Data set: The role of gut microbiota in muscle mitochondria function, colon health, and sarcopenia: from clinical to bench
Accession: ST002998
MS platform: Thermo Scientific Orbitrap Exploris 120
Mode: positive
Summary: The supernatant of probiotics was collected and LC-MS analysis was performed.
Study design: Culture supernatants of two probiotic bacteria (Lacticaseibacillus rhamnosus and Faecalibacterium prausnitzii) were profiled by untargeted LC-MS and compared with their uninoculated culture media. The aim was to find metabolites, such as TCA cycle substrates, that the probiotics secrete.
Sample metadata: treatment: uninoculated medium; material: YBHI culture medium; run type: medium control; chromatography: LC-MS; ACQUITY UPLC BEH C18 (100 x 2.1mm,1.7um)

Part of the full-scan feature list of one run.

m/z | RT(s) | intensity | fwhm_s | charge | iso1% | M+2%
215.1 | 240 | 3.1e5 | 5 | - | - | -
652.7 | 240 | 2.3e5 | 14 | - | - | -
322.1 | 240 | 2.3e5 | 3 | - | - | -
205.1 | 241 | 3.7e6 | 6 | - | - | -
408.2 | 241 | 2.7e6 | 9 | - | - | -
757.4 | 241 | 1.7e6 | 5 | 1 | 37 | 10
512.2 | 241 | 1.3e6 | 3 | - | - | -
78.5 | 241 | 7.0e5 | 3 | - | - | -
572.3 | 241 | 6.3e5 | 11 | - | - | -
479.3 | 241 | 5.5e5 | 7 | - | - | -
407.2 | 241 | 5.4e5 | 5 | - | - | -
1050.5 | 241 | 4.7e5 | 3 | 1 | 81 | -
790.4 | 241 | 3.7e5 | 9 | - | - | -
740.3 | 241 | 2.9e5 | 7 | - | - | -
496.2 | 241 | 2.4e5 | 4 | - | - | -
817.4 | 241 | 2.4e5 | 7 | - | - | -
669.9 | 242 | 3.0e6 | 5 | - | - | -
199.1 | 242 | 2.8e6 | 5 | - | - | -
397.3 | 242 | 2.3e6 | 5 | 1 | 18 | -
454.3 | 242 | 2.1e6 | 4 | - | - | -
310.1 | 242 | 1.8e6 | 5 | - | - | -
878.4 | 242 | 1.4e6 | 3 | 1 | 51 | -
347.2 | 242 | 1.4e6 | 7 | - | - | -
346.2 | 242 | 1.2e6 | 3 | - | - | -
217.1 | 242 | 1.0e6 | 4 | - | - | -
325.0 | 242 | 9.0e5 | 4 | - | - | -
791.4 | 242 | 8.8e5 | 3 | 1 | 32 | -
400.2 | 242 | 7.7e5 | 4 | - | - | -
776.4 | 242 | 4.1e5 | 3 | - | - | -
680.3 | 242 | 3.7e5 | 5 | - | - | -
817.0 | 242 | 3.6e5 | 4 | - | - | -
699.3 | 242 | 3.6e5 | 9 | - | - | -
779.4 | 242 | 3.2e5 | 5 | - | - | -
680.8 | 242 | 2.9e5 | 4 | - | - | -
403.2 | 242 | 3.2e6 | 7 | 1 | 26 | -
221.1 | 242 | 2.2e6 | 3 | - | - | -
289.2 | 242 | 1.3e6 | 5 | - | - | -
448.3 | 242 | 1.1e6 | 4 | - | - | -
726.3 | 242 | 5.1e5 | 3 | - | - | -
801.4 | 242 | 4.8e5 | 5 | - | - | -
